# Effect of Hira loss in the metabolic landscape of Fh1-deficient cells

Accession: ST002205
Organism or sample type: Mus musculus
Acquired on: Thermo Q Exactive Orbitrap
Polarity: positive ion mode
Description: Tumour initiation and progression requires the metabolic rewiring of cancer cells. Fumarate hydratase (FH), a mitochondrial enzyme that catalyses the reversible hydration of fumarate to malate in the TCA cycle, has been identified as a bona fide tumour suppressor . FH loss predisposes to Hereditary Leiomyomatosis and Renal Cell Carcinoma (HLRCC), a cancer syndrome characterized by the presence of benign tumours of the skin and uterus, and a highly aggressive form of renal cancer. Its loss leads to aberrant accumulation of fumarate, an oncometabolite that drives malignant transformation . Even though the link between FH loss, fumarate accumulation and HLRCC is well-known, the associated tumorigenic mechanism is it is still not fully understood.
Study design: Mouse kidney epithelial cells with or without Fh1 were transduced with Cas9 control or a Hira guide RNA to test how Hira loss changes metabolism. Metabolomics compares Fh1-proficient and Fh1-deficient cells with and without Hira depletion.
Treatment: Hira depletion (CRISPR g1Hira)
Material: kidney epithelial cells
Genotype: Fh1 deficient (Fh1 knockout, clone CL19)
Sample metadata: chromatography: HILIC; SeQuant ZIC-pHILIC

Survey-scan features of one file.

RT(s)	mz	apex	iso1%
184	198.087	1.9e7	8
190	130.050	4.0e6	-
190	95.060	3.1e6	-
191	210.134	4.8e6	10
191	125.071	2.9e6	-
192	143.081	5.2e6	-
192	218.138	4.0e6	9
193	95.060	3.2e6	-
195	104.071	4.5e6	-
197	114.066	2.0e8	0
197	227.125	1.7e7	9
197	115.063	2.7e6	5
198	325.153	1.4e7	11
198	115.069	1.1e7	2
199	95.060	3.3e6	-
201	143.081	5.1e6	-
202	83.060	7.7e6	-
202	104.070	5.6e6	-
202	95.060	3.0e6	-
202	141.066	2.6e6	5
207	103.054	4.2e6	12
208	166.086	6.5e8	10
208	120.081	2.2e8	0
208	121.084	2.0e7	4
208	118.065	4.5e6	11
208	190.086	3.5e6	11
208	548.296	3.0e6	37
208	131.049	2.7e6	5
209	207.113	6.3e6	15
209	149.060	3.4e6	10
210	377.173	4.7e6	20
212	121.084	1.5e7	-
213	104.071	6.2e6	-
213	445.164	2.8e6	17
214	95.060	3.2e6	-
214	125.071	2.6e6	-
221	86.096	6.5e6	-
221	112.087	6.1e6	-
221	125.071	3.0e6	-
222	143.081	5.8e6	-
223	137.046	3.4e6	-
228	83.060	7.8e6	-
228	104.071	6.5e6	-
236	86.096	6.9e7	6
236	83.060	8.2e6	-
237	86.096	7.2e7	5
237	173.128	8.6e6	8
237	104.071	5.6e6	-
238	132.102	5.3e8	0
238	133.105	3.6e7	5
238	112.087	4.9e6	-
241	219.097	7.7e6	-
242	104.071	5.7e6	-
242	132.106	2.9e6	-
243	204.123	9.2e7	10
243	130.050	1.8e7	6
244	112.087	5.2e6	-
245	119.090	1.1e7	-
246	187.108	2.9e6	10
247	162.076	3.0e6	8
249	104.071	6.3e6	-
249	95.060	3.4e6	-
250	127.073	4.7e6	-
254	118.086	7.0e8	6
254	127.073	8.3e6	4
254	343.189	3.7e6	-
254	119.083	2.8e6	-
258	118.090	3.1e6	-
259	86.096	6.7e7	-
259	235.165	3.0e6	6
260	514.312	3.8e6	30
261	133.032	4.1e6	-
261	132.097	2.7e6	-
263	189.087	4.4e6	8
265	95.060	3.2e6	-
266	119.090	1.0e7	-
267	86.096	2.2e7	-
269	95.060	3.7e6	-
274	150.058	2.6e8	6
274	133.032	4.8e7	5
274	104.053	1.1e7	5
274	83.060	8.6e6	-
274	104.071	6.2e6	-
274	79.021	2.6e6	-
276	361.145	4.3e6	16
286	104.070	5.1e6	-
290	95.060	4.4e6	-
292	104.071	6.7e6	-
292	123.055	4.6e6	8
292	125.071	3.2e6	-
292	118.086	2.8e6	-
293	205.097	5.2e7	12
293	188.071	2.7e7	12
293	416.184	6.2e6	18
294	83.060	7.1e6	-
300	423.182	4.5e6	-
310	95.060	4.3e6	-
312	83.060	7.2e6	-
312	143.081	5.8e6	-
314	112.087	8.2e6	-
315	104.071	8.9e6	5
317	126.136	6.5e6	-
317	124.087	6.2e6	-
317	144.982	2.7e6	-
317	148.097	2.4e6	9
319	143.081	5.7e6	-
323	104.071	7.2e6	-
324	72.081	1.1e7	-
329	119.089	1.1e7	-
329	80.131	7.0e6	-
331	500.296	3.8e6	-
335	80.131	1.3e7	6
336	159.113	4.3e6	9
337	118.086	2.4e8	6
337	126.136	9.8e7	6
337	72.081	2.5e7	6
337	171.113	2.2e7	9
337	104.071	5.9e6	-
340	72.081	1.9e7	7
340	112.087	5.8e6	-
341	125.130	2.5e6	-
342	72.081	1.8e7	-
344	194.084	8.9e6	-
344	83.060	7.2e6	-
347	104.071	6.9e6	-
348	83.060	7.1e6	-
348	95.060	4.6e6	-
351	117.074	6.1e6	-
352	173.092	2.7e6	-
354	101.071	2.0e7	-
354	112.087	1.0e7	5
354	143.081	6.4e6	-
354	90.091	3.4e6	5
354	144.982	2.6e6	-
354	88.076	2.5e6	-
358	70.065	3.5e6	-
361	83.060	8.7e6	-
361	143.081	6.9e6	-
361	104.071	5.6e6	-
362	125.071	3.3e6	9
366	116.071	3.3e8	6
366	327.158	1.5e7	13
366	70.065	5.6e6	-
366	157.097	2.7e6	9
368	112.087	7.6e6	-
373	117.074	1.3e7	-
373	143.081	6.1e6	-
384	112.087	8.3e6	-
384	118.086	2.5e6	-
385	104.071	6.7e6	5
389	134.081	5.0e6	6
389	146.081	3.1e6	-
396	104.071	6.3e6	-
396	143.081	6.1e6	8
396	95.060	4.6e6	-
396	90.091	2.4e6	3
398	170.092	9.9e6	-
402	83.060	6.3e6	-
403	423.182	6.8e6	17
410	445.164	3.2e6	16
411	95.060	2.7e6	-
413	143.081	5.9e6	-
413	212.084	3.2e6	-
413	125.071	2.8e6	-
414	234.077	1.2e7	-
414	393.168	3.7e6	18
414	212.103	2.5e6	-
420	162.112	1.7e8	7
420	212.105	3.1e6	-
420	383.217	3.0e6	22
423	147.044	2.7e6	-
427	182.081	1.4e8	10
427	101.071	2.2e7	-
427	165.054	2.0e7	-
427	146.117	2.0e7	7
427	136.076	1.7e7	-
427	83.060	1.3e7	4
427	124.087	8.1e6	-
427	104.070	7.7e6	-
427	123.044	5.8e6	-
427	112.087	5.7e6	-
427	119.049	3.8e6	6
427	95.060	3.7e6	-
427	90.091	3.4e6	-
427	160.133	3.4e6	16
437	83.060	6.4e6	-
459	499.056	3.5e6	-
459	444.056	2.7e6	-
459	497.059	2.6e6	7
461	713.065	1.9e7	-
461	711.068	1.6e7	-
461	717.059	8.6e6	-
461	446.053	3.2e6	-
461	340.046	2.7e6	-
461	501.053	2.6e6	-
464	715.062	1.5e7	8
464	709.071	8.0e6	-
464	719.056	3.8e6	-
464	338.049	3.2e6	-
470	205.068	2.6e6	-
